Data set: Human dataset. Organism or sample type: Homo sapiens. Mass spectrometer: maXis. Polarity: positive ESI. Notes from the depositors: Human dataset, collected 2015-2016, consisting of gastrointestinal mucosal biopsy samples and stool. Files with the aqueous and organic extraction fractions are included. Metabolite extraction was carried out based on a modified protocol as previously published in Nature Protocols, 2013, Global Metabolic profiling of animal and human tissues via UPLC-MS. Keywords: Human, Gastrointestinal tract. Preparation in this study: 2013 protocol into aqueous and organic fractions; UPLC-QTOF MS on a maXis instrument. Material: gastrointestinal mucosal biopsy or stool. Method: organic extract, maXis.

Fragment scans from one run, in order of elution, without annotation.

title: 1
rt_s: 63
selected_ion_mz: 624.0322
x: [269.937, 289.942, 331.952, 351.959, 353.955, 393.969, 413.976, 415.971, 455.985, 475.991, 477.988, 540.005, 541.008, 558.014, 622.029, 624.031]
int: [1, 1, 2, 1, 1, 3, 2, 2, 3, 3, 5, 13, 1, 5, 100, 3]

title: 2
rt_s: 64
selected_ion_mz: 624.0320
x: [290.926, 331.953, 351.959, 393.969, 413.974, 415.970, 455.986, 475.993, 477.988, 540.005, 541.006, 558.016, 622.028, 624.032]
int: [1, 2, 2, 4, 2, 2, 3, 3, 5, 12, 1, 5, 100, 2]

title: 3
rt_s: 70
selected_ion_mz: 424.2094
x: [152.037, 170.049, 188.058, 198.043, 199.045, 200.044, 216.053, 217.056, 218.054, 234.064, 235.067, 265.120, 283.131, 310.114, 311.126, 312.131, 313.133, 329.137]
int: [8, 8, 8, 100, 10, 1, 85, 8, 2, 26, 1, 2, 2, 1, 26, 3, 1, 6]

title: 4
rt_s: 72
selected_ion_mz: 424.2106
x: [114.091, 152.036, 153.046, 170.047, 188.059, 198.043, 199.045, 216.053, 217.056, 218.056, 234.063, 262.148, 265.119, 301.155, 311.125, 312.132, 313.206, 329.137]
int: [2, 8, 2, 8, 5, 96, 6, 100, 9, 3, 20, 2, 2, 2, 24, 7, 2, 7]

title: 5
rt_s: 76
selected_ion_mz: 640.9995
x: [127.945, 186.961, 236.880, 265.962, 268.930, 281.083, 310.061, 355.054, 411.953, 477.983, 510.152, 518.001, 582.000, 583.987, 602.020, 603.028, 637.962, 640.999]
int: [17, 16, 20, 15, 15, 16, 16, 16, 14, 14, 18, 15, 31, 15, 100, 20, 27, 15]

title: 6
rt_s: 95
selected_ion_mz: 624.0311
x: [289.943, 331.952, 351.959, 393.970, 413.975, 415.970, 455.985, 457.984, 475.991, 477.987, 540.004, 541.006, 558.014, 622.028, 624.030]
int: [1, 2, 2, 3, 2, 2, 3, 1, 3, 5, 14, 2, 4, 100, 3]

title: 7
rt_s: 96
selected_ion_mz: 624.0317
x: [269.935, 289.941, 331.951, 351.958, 393.969, 413.975, 415.972, 455.985, 475.992, 477.988, 540.005, 541.005, 558.015, 622.028, 624.032]
int: [1, 1, 1, 1, 3, 2, 1, 2, 3, 5, 12, 2, 4, 100, 2]

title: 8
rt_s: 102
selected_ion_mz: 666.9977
x: [125.045, 167.965, 246.094, 263.140, 320.975, 351.817, 402.913, 413.975, 415.985, 431.129, 452.749, 455.986, 539.748, 540.002, 558.021, 602.028, 622.026, 623.035]
int: [11, 13, 12, 10, 10, 10, 11, 10, 10, 13, 10, 12, 11, 17, 14, 14, 100, 20]

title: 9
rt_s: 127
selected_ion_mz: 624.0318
x: [289.942, 331.953, 351.959, 393.969, 413.975, 415.971, 455.985, 475.992, 477.987, 540.004, 541.007, 558.014, 622.028, 624.031]
int: [1, 2, 1, 3, 2, 2, 3, 3, 5, 12, 1, 4, 100, 2]

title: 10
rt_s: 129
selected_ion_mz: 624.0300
x: [289.942, 331.952, 351.959, 393.968, 413.975, 415.970, 455.985, 475.993, 477.987, 540.004, 541.006, 558.015, 622.029, 624.031]
int: [1, 2, 1, 3, 2, 2, 3, 3, 5, 12, 1, 3, 100, 2]

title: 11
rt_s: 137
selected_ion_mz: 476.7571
x: [110.070, 129.102, 130.086, 147.112, 164.117, 166.060, 199.104, 209.138, 220.106, 223.154, 227.101, 237.133, 251.149, 258.143, 276.155, 290.160, 350.218, 356.145]
int: [100, 27, 46, 49, 41, 54, 32, 52, 67, 27, 59, 94, 48, 66, 36, 26, 29, 23]

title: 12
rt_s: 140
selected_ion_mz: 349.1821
x: [102.052, 120.078, 129.102, 132.081, 143.118, 147.112, 153.087, 167.083, 173.126, 174.898, 187.141, 188.067, 189.078, 226.158, 244.163, 258.144, 317.211, 349.181]
int: [6, 5, 16, 7, 9, 6, 5, 5, 14, 6, 8, 5, 5, 7, 6, 8, 6, 100]

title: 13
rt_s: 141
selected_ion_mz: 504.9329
x: [125.070, 129.101, 147.112, 157.098, 183.147, 187.142, 193.132, 195.076, 216.136, 221.129, 240.095, 258.145, 266.148, 276.156, 291.131, 308.159, 325.183, 387.184]
int: [40, 100, 36, 35, 62, 43, 64, 61, 42, 53, 44, 44, 47, 46, 61, 41, 38, 44]

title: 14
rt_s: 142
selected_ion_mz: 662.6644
x: [106.047, 129.100, 183.148, 184.108, 187.071, 195.077, 212.104, 216.136, 217.076, 220.144, 221.126, 240.135, 266.147, 308.159, 313.181, 325.184, 619.296, 643.310]
int: [33, 100, 50, 66, 85, 46, 67, 33, 43, 63, 75, 32, 72, 60, 35, 85, 35, 42]

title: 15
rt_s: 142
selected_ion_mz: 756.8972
x: [130.051, 147.115, 169.094, 195.074, 212.101, 213.085, 240.133, 241.081, 266.154, 308.159, 324.116, 342.127, 350.167, 360.138, 413.163, 444.240, 541.295, 756.893]
int: [34, 29, 48, 40, 40, 46, 61, 44, 53, 47, 39, 100, 36, 68, 68, 47, 49, 36]

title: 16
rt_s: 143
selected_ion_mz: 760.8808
x: [141.101, 169.095, 195.075, 213.086, 240.133, 241.082, 259.089, 311.169, 337.185, 342.128, 343.130, 360.139, 413.165, 431.175, 444.242, 445.244, 541.294, 612.330]
int: [25, 89, 25, 43, 81, 33, 29, 25, 26, 100, 25, 42, 80, 27, 49, 24, 28, 47]

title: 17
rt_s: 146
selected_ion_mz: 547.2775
x: [110.070, 130.084, 136.074, 157.133, 169.096, 175.119, 185.128, 186.085, 200.104, 243.151, 257.164, 258.145, 276.152, 321.155, 329.150, 375.220, 393.136, 535.217]
int: [28, 19, 57, 100, 22, 27, 67, 22, 23, 21, 21, 22, 24, 23, 23, 23, 25, 40]

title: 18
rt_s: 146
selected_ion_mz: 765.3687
x: [110.070, 157.097, 175.118, 181.107, 209.102, 248.115, 258.108, 266.124, 287.136, 337.161, 337.198, 365.192, 366.189, 436.228, 651.806, 652.302, 745.382, 765.368]
int: [80, 19, 45, 20, 49, 17, 20, 16, 17, 24, 54, 75, 20, 41, 46, 26, 25, 100]

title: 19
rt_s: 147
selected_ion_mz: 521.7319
x: [110.069, 120.079, 129.101, 136.073, 141.065, 155.080, 171.072, 173.128, 186.124, 198.087, 215.144, 242.114, 244.163, 246.145, 259.135, 274.137, 276.171, 287.129]
int: [23, 52, 100, 21, 53, 21, 21, 23, 24, 60, 25, 24, 20, 26, 23, 20, 25, 23]

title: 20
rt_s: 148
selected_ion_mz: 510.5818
x: [102.053, 110.071, 129.065, 136.075, 175.118, 181.108, 201.085, 209.102, 248.112, 266.124, 269.123, 287.133, 337.194, 365.190, 394.182, 417.245, 488.281, 489.281]
int: [23, 100, 31, 93, 61, 30, 28, 31, 20, 41, 18, 32, 37, 25, 19, 26, 29, 24]

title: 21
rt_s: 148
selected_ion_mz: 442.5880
x: [129.101, 143.044, 155.114, 157.132, 158.091, 169.096, 175.119, 185.054, 186.087, 202.079, 208.097, 213.049, 230.074, 230.147, 271.174, 280.129, 298.137, 299.169]
int: [100, 21, 24, 24, 27, 53, 35, 81, 22, 25, 20, 23, 43, 28, 21, 22, 22, 21]

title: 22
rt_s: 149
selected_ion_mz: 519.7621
x: [120.081, 129.101, 141.065, 153.061, 159.076, 183.154, 187.070, 187.104, 198.087, 199.107, 207.110, 208.070, 222.087, 232.093, 259.140, 272.164, 276.167, 347.124]
int: [37, 100, 44, 24, 21, 20, 25, 29, 42, 27, 23, 24, 20, 21, 27, 17, 24, 19]

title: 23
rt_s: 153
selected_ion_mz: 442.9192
x: [129.098, 147.110, 154.046, 155.078, 169.129, 187.104, 189.083, 199.177, 215.132, 217.078, 227.174, 248.157, 298.134, 313.144, 330.160, 344.187, 345.188, 441.238]
int: [32, 19, 13, 17, 19, 15, 45, 13, 24, 68, 12, 27, 13, 16, 21, 100, 20, 51]

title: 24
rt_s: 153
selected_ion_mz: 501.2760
x: [110.068, 118.083, 129.100, 141.062, 143.114, 158.092, 181.094, 187.070, 189.118, 200.174, 240.126, 242.108, 258.102, 341.182, 368.225, 457.268, 485.263, 486.264]
int: [31, 43, 81, 31, 35, 32, 33, 47, 54, 32, 32, 62, 43, 37, 31, 33, 100, 36]

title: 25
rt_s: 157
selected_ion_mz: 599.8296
x: [127.084, 129.100, 147.110, 155.078, 169.131, 197.126, 198.084, 217.079, 240.093, 248.158, 252.095, 284.158, 330.159, 413.198, 443.757, 492.285, 492.783, 526.280]
int: [82, 39, 51, 62, 78, 48, 51, 41, 31, 82, 33, 29, 60, 58, 32, 100, 53, 54]

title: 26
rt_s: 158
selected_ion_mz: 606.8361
x: [120.078, 127.084, 145.093, 147.110, 155.078, 169.136, 173.091, 212.098, 217.077, 240.094, 248.155, 330.160, 361.233, 413.198, 492.283, 492.786, 498.285, 520.798]
int: [33, 75, 68, 45, 100, 36, 41, 39, 56, 33, 62, 47, 34, 92, 88, 57, 32, 39]

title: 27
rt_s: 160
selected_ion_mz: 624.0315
x: [269.936, 331.953, 351.960, 393.969, 413.975, 415.970, 455.985, 475.991, 477.988, 540.004, 541.007, 558.014, 622.028, 624.033]
int: [1, 2, 1, 3, 2, 2, 3, 3, 5, 11, 2, 4, 100, 2]

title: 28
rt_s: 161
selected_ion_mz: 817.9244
x: [157.093, 183.142, 211.138, 213.083, 230.110, 252.132, 259.089, 282.178, 342.125, 343.128, 360.140, 413.159, 431.169, 444.240, 480.269, 576.621, 602.838, 612.325]
int: [18, 31, 51, 35, 20, 16, 23, 67, 100, 29, 22, 73, 33, 30, 37, 18, 16, 69]

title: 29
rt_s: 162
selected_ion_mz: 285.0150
x: [92.046, 93.051, 108.042, 109.044, 130.013, 131.016, 132.010, 156.008, 157.010, 158.005, 184.070, 219.037, 285.015]
int: [16, 1, 98, 6, 15, 1, 4, 100, 9, 3, 3, 2, 2]

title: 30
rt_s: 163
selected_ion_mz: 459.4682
x: [110.068, 120.078, 129.099, 130.082, 136.072, 137.073, 147.109, 166.057, 174.089, 192.097, 198.082, 207.120, 235.112, 237.118, 246.175, 257.134, 285.128, 400.153]
int: [100, 38, 13, 13, 91, 14, 13, 24, 17, 19, 13, 14, 39, 60, 13, 14, 13, 12]

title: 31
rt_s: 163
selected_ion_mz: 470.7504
x: [103.050, 110.068, 120.077, 121.081, 130.084, 136.070, 147.108, 156.008, 171.108, 181.091, 183.106, 207.107, 230.146, 233.159, 248.154, 282.137, 349.201, 446.250]
int: [7, 10, 100, 9, 6, 7, 16, 12, 11, 13, 7, 11, 7, 20, 17, 9, 7, 14]

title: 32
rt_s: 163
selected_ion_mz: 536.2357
x: [108.041, 110.070, 120.077, 129.098, 130.046, 136.072, 147.072, 156.007, 159.074, 185.088, 207.120, 235.117, 237.121, 251.120, 282.112, 283.140, 285.015, 287.011]
int: [26, 72, 72, 29, 35, 91, 48, 100, 41, 32, 29, 81, 89, 85, 25, 24, 43, 61]

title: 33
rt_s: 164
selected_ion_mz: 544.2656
x: [120.076, 130.083, 147.109, 156.006, 158.092, 175.082, 181.091, 203.112, 248.154, 267.110, 268.112, 282.139, 285.013, 295.104, 344.187, 359.181, 446.248, 447.249]
int: [51, 22, 25, 36, 32, 27, 28, 95, 56, 100, 20, 27, 38, 29, 25, 21, 56, 27]

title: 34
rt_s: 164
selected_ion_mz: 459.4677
x: [110.068, 120.076, 129.100, 130.082, 136.072, 147.108, 166.057, 174.086, 192.096, 195.083, 200.097, 207.118, 225.093, 235.112, 237.118, 238.119, 282.115, 400.154]
int: [100, 34, 17, 17, 72, 17, 24, 25, 19, 22, 14, 22, 14, 46, 46, 13, 14, 15]

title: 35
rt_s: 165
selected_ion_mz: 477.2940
x: [129.098, 130.083, 147.108, 155.077, 187.067, 199.175, 218.144, 227.169, 256.123, 284.117, 285.121, 300.148, 331.226, 355.154, 369.202, 397.199, 440.238, 468.235]
int: [17, 13, 17, 63, 15, 97, 29, 43, 20, 100, 16, 13, 16, 11, 21, 30, 11, 10]

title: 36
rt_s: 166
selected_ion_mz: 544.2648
x: [120.077, 130.079, 147.108, 156.007, 157.009, 175.086, 184.070, 187.101, 203.112, 248.153, 267.110, 285.011, 287.012, 295.102, 345.194, 446.248, 447.249, 505.228]
int: [44, 18, 21, 100, 21, 25, 22, 20, 40, 37, 58, 53, 21, 27, 22, 33, 27, 18]

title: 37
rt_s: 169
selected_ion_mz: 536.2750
x: [104.050, 120.079, 132.078, 147.110, 181.094, 199.105, 206.097, 207.107, 230.147, 233.162, 248.157, 251.118, 252.121, 279.113, 282.141, 349.204, 446.255, 447.258]
int: [17, 47, 10, 11, 10, 10, 42, 10, 10, 11, 26, 100, 12, 17, 14, 11, 44, 11]

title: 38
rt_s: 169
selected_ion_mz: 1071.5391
x: [181.092, 248.155, 251.117, 279.115, 280.114, 282.142, 330.178, 392.194, 428.245, 429.246, 446.254, 447.259, 461.214, 462.214, 495.196, 593.314, 680.357, 1071.536]
int: [5, 12, 13, 13, 7, 7, 8, 6, 7, 6, 81, 14, 11, 7, 9, 9, 7, 100]

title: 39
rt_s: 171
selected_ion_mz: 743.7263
x: [120.080, 129.100, 155.081, 157.133, 159.074, 159.094, 173.093, 186.121, 201.086, 201.121, 258.147, 341.184, 399.206, 412.214, 416.256, 430.226, 602.320, 659.343]
int: [34, 52, 26, 26, 63, 35, 39, 27, 25, 28, 36, 30, 26, 39, 28, 30, 25, 100]

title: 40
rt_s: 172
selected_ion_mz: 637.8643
x: [136.075, 159.091, 171.147, 175.117, 199.143, 199.179, 200.183, 213.161, 227.174, 228.177, 256.142, 284.136, 286.149, 326.243, 344.182, 404.221, 425.715, 590.299]
int: [18, 10, 20, 10, 18, 82, 11, 9, 100, 18, 12, 11, 8, 39, 9, 17, 9, 8]

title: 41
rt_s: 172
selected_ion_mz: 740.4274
x: [189.128, 201.122, 212.100, 213.105, 251.122, 268.166, 280.163, 296.194, 299.168, 314.210, 325.188, 326.190, 385.247, 410.207, 507.272, 526.291, 628.350, 726.414]
int: [25, 34, 100, 29, 34, 26, 25, 77, 61, 43, 29, 27, 28, 28, 27, 27, 28, 27]

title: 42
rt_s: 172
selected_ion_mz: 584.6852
x: [120.080, 129.100, 130.084, 147.113, 155.080, 170.115, 185.091, 187.067, 197.127, 200.141, 201.123, 209.131, 215.137, 218.148, 256.130, 284.123, 440.252, 582.317]
int: [23, 62, 29, 60, 39, 25, 22, 18, 62, 23, 22, 18, 100, 38, 20, 32, 18, 24]

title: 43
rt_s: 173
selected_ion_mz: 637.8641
x: [120.078, 136.076, 159.089, 171.147, 185.163, 199.141, 199.178, 200.183, 213.157, 227.175, 228.176, 263.077, 284.137, 326.242, 327.247, 344.183, 344.678, 362.203]
int: [10, 18, 12, 27, 13, 19, 67, 14, 18, 100, 24, 11, 18, 27, 13, 10, 11, 12]

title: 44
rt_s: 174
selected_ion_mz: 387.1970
x: [97.064, 123.040, 123.082, 125.019, 139.006, 156.970, 164.075, 165.049, 179.106, 181.082, 182.084, 183.061, 195.097, 197.080, 227.060, 255.119, 256.122, 387.195]
int: [9, 13, 10, 8, 10, 8, 9, 13, 19, 24, 10, 56, 17, 17, 10, 100, 9, 33]

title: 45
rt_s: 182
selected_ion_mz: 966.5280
x: [128.099, 200.090, 201.111, 215.127, 244.150, 296.177, 313.171, 314.186, 325.126, 325.165, 357.226, 385.216, 438.207, 470.306, 513.273, 524.258, 726.371, 736.385]
int: [21, 21, 40, 21, 100, 70, 39, 26, 25, 29, 41, 41, 21, 28, 47, 21, 23, 22]

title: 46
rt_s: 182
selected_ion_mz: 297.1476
x: [91.048, 103.046, 105.063, 106.065, 114.084, 123.076, 133.055, 134.059, 139.000, 182.042, 183.050, 197.118, 207.975, 211.109, 225.986, 237.984, 238.995, 255.986]
int: [8, 13, 29, 13, 10, 7, 100, 14, 9, 7, 9, 7, 17, 7, 7, 14, 9, 7]

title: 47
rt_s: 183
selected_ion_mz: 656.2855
x: [120.076, 127.082, 132.097, 143.113, 175.083, 201.115, 202.075, 203.078, 212.082, 230.070, 247.122, 260.098, 315.105, 329.132, 344.138, 345.184, 349.136, 373.177]
int: [63, 68, 50, 60, 100, 60, 59, 61, 33, 72, 60, 93, 43, 42, 40, 36, 32, 46]

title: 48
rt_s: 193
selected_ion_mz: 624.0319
x: [269.936, 289.942, 331.953, 351.958, 393.968, 413.974, 415.970, 455.986, 457.984, 475.992, 477.988, 540.004, 541.007, 558.015, 622.028, 624.031]
int: [1, 1, 2, 1, 3, 2, 2, 3, 1, 4, 5, 12, 2, 4, 100, 2]

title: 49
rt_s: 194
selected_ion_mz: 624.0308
x: [289.942, 331.953, 351.958, 393.969, 413.976, 415.971, 455.985, 475.991, 477.987, 540.005, 541.006, 558.014, 622.028, 624.031]
int: [1, 2, 1, 3, 2, 2, 2, 3, 6, 12, 2, 4, 100, 2]

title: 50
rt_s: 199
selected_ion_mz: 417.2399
x: [102.096, 109.099, 129.099, 130.103, 141.098, 145.088, 147.109, 157.094, 160.108, 161.120, 176.142, 177.148, 262.137, 263.143, 284.120, 315.157, 328.868, 333.177]
int: [6, 6, 7, 6, 9, 6, 7, 11, 10, 7, 100, 15, 13, 6, 15, 6, 6, 6]

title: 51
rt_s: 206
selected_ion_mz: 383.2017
x: [133.064, 133.100, 134.066, 189.021, 190.024, 197.100, 207.031, 208.034, 211.021, 223.094, 225.043, 226.048, 227.049, 243.053, 244.059, 255.118, 255.157, 338.126]
int: [46, 13, 13, 70, 28, 13, 100, 37, 17, 14, 63, 30, 23, 57, 13, 15, 20, 14]

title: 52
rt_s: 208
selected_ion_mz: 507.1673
x: [133.063, 134.069, 189.021, 207.032, 208.035, 225.042, 226.044, 243.052, 282.069, 300.077, 301.080, 314.057, 339.088, 355.061, 357.100, 372.065, 375.109, 376.115]
int: [100, 11, 66, 76, 9, 51, 7, 35, 25, 9, 7, 8, 16, 8, 24, 8, 28, 8]

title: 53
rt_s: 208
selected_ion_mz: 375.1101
x: [105.067, 107.099, 133.063, 134.066, 155.101, 157.070, 161.094, 182.135, 189.020, 202.978, 207.032, 225.041, 226.044, 243.054, 244.173, 265.174, 285.134, 317.172]
int: [42, 9, 100, 11, 9, 10, 11, 10, 40, 9, 32, 38, 13, 21, 11, 9, 12, 9]

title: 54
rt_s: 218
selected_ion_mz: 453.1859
x: [96.047, 111.081, 133.063, 173.026, 187.070, 193.084, 227.059, 244.037, 269.135, 287.121, 299.112, 300.015, 303.118, 310.128, 323.057, 379.204, 436.242, 453.183]
int: [12, 11, 11, 11, 10, 13, 10, 10, 16, 10, 12, 12, 11, 10, 17, 10, 10, 100]

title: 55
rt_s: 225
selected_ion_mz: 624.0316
x: [289.942, 331.952, 351.958, 393.969, 413.976, 415.972, 455.985, 475.991, 477.988, 540.004, 541.009, 558.015, 622.029, 624.031]
int: [2, 2, 1, 4, 2, 2, 3, 3, 5, 12, 1, 5, 100, 2]

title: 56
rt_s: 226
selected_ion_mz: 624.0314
x: [289.942, 331.953, 351.959, 393.969, 413.975, 415.971, 455.986, 475.992, 477.988, 540.004, 541.008, 558.015, 622.029, 624.032]
int: [1, 2, 1, 3, 2, 2, 3, 3, 5, 13, 1, 4, 100, 2]

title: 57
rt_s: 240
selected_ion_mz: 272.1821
x: [107.084, 109.100, 111.078, 119.082, 125.094, 135.077, 137.093, 139.073, 149.129, 151.146, 153.087, 167.140, 168.144, 175.146, 177.127, 191.140, 195.136, 196.139]
int: [11, 19, 14, 9, 15, 39, 26, 24, 44, 30, 11, 24, 8, 9, 10, 10, 100, 14]

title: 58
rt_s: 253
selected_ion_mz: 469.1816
x: [133.062, 173.079, 178.853, 185.020, 195.065, 207.040, 208.113, 237.073, 253.059, 257.078, 267.058, 295.194, 319.115, 408.093, 430.226, 451.176, 467.278, 469.181]
int: [18, 14, 10, 10, 9, 14, 10, 13, 10, 10, 9, 13, 26, 10, 11, 10, 11, 100]

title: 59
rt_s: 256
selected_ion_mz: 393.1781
x: [131.010, 146.060, 172.034, 173.047, 174.993, 176.044, 221.109, 229.923, 243.057, 261.148, 270.982, 276.991, 306.149, 320.288, 333.206, 373.964, 391.247, 393.181]
int: [10, 9, 9, 11, 11, 12, 10, 10, 13, 16, 10, 13, 9, 9, 11, 11, 11, 100]

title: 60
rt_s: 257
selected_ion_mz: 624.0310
x: [269.937, 331.953, 351.959, 393.969, 413.975, 415.971, 455.986, 475.992, 477.988, 540.004, 541.006, 558.015, 622.028, 624.033]
int: [1, 2, 2, 3, 2, 2, 3, 3, 5, 12, 2, 5, 100, 2]

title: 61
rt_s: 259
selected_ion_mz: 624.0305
x: [289.942, 331.952, 351.958, 393.970, 413.974, 415.971, 455.985, 457.982, 475.991, 477.988, 540.004, 541.005, 558.014, 622.029, 624.032]
int: [1, 2, 2, 2, 2, 2, 3, 1, 3, 5, 13, 2, 5, 100, 2]

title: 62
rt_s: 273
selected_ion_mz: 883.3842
x: [133.066, 184.072, 283.013, 316.147, 325.191, 417.207, 425.117, 434.927, 450.146, 453.185, 454.191, 455.191, 496.112, 508.161, 532.013, 580.831, 598.283, 808.447]
int: [4, 4, 4, 4, 4, 4, 4, 4, 4, 100, 31, 15, 4, 4, 4, 4, 4, 4]

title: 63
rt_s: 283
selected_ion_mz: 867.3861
x: [187.007, 193.118, 223.155, 240.137, 306.046, 388.090, 435.516, 437.192, 438.195, 439.207, 453.186, 453.845, 454.181, 464.048, 522.224, 543.694, 621.301, 707.569]
int: [7, 6, 6, 6, 6, 7, 7, 100, 22, 16, 42, 7, 10, 6, 6, 7, 6, 7]

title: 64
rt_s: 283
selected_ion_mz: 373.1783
x: [133.102, 138.125, 147.115, 175.015, 193.030, 203.023, 203.078, 206.851, 213.030, 215.098, 225.027, 231.077, 252.936, 261.051, 269.930, 306.996, 317.112, 332.929]
int: [11, 10, 24, 100, 10, 10, 10, 10, 20, 13, 11, 23, 15, 23, 16, 12, 43, 11]

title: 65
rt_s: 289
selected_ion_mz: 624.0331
x: [331.951, 351.960, 393.969, 413.975, 415.972, 455.986, 457.982, 475.992, 477.989, 540.005, 541.007, 558.015, 622.028, 624.031]
int: [2, 1, 3, 2, 2, 2, 1, 3, 5, 12, 2, 4, 100, 2]

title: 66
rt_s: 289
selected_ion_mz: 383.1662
x: [98.981, 101.057, 101.984, 111.127, 121.061, 147.116, 175.014, 187.165, 225.041, 227.046, 231.076, 251.049, 270.027, 275.068, 314.237, 331.131, 331.180, 373.967]
int: [9, 6, 7, 7, 9, 9, 100, 7, 7, 9, 9, 7, 7, 29, 7, 48, 7, 7]

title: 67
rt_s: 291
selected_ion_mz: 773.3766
x: [175.014, 231.077, 275.067, 331.130, 332.133, 333.135, 387.192, 388.195, 389.198]
int: [7, 4, 5, 100, 14, 2, 71, 15, 3]

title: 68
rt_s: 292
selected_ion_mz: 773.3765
x: [175.015, 227.045, 231.076, 232.078, 275.069, 276.071, 331.130, 332.133, 333.135, 387.192, 388.194, 389.195, 389.230, 409.170, 437.195]
int: [10, 2, 6, 2, 5, 1, 100, 17, 3, 72, 19, 2, 2, 1, 2]

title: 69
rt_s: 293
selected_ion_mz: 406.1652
x: [101.061, 147.116, 175.014, 176.017, 177.018, 227.047, 231.076, 232.081, 269.060, 275.065, 276.075, 287.037, 331.129, 332.131, 333.138, 361.111, 387.195, 389.144]
int: [6, 6, 100, 17, 5, 7, 16, 5, 6, 21, 5, 4, 84, 17, 5, 4, 19, 4]

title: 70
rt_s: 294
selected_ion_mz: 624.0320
x: [331.953, 351.958, 393.969, 413.975, 415.971, 455.985, 475.991, 477.988, 540.004, 541.006, 558.016, 622.028, 624.031]
int: [2, 1, 3, 2, 2, 3, 3, 4, 11, 1, 4, 100, 3]

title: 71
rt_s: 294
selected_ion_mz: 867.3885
x: [119.082, 262.080, 317.013, 372.861, 385.276, 386.119, 403.105, 415.207, 437.192, 438.191, 453.070, 453.167, 454.171, 455.165, 500.087, 567.152, 605.555, 753.336]
int: [5, 3, 3, 3, 3, 3, 3, 7, 56, 14, 3, 100, 45, 18, 4, 5, 3, 4]

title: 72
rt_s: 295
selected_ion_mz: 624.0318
x: [289.942, 331.952, 351.957, 393.968, 413.975, 415.970, 455.985, 457.984, 475.992, 477.988, 540.005, 541.007, 558.014, 622.029, 624.031]
int: [1, 2, 2, 3, 2, 2, 3, 1, 3, 4, 11, 2, 5, 100, 2]

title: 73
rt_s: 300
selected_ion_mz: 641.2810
x: [119.084, 120.087, 124.989, 153.029, 161.092, 166.036, 175.044, 203.016, 219.054, 233.072, 236.083, 242.076, 300.109, 367.144, 437.186, 438.194, 471.153, 602.007]
int: [70, 16, 16, 22, 18, 40, 16, 17, 15, 100, 38, 35, 99, 88, 57, 19, 16, 20]

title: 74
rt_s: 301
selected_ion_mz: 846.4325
x: [111.045, 119.084, 120.086, 129.052, 135.078, 136.080, 147.063, 233.072, 281.135, 295.115, 300.110, 367.145, 415.207, 416.211, 417.211, 434.181, 437.188, 437.284]
int: [3, 71, 8, 6, 44, 4, 9, 9, 25, 5, 8, 8, 56, 21, 6, 6, 100, 4]
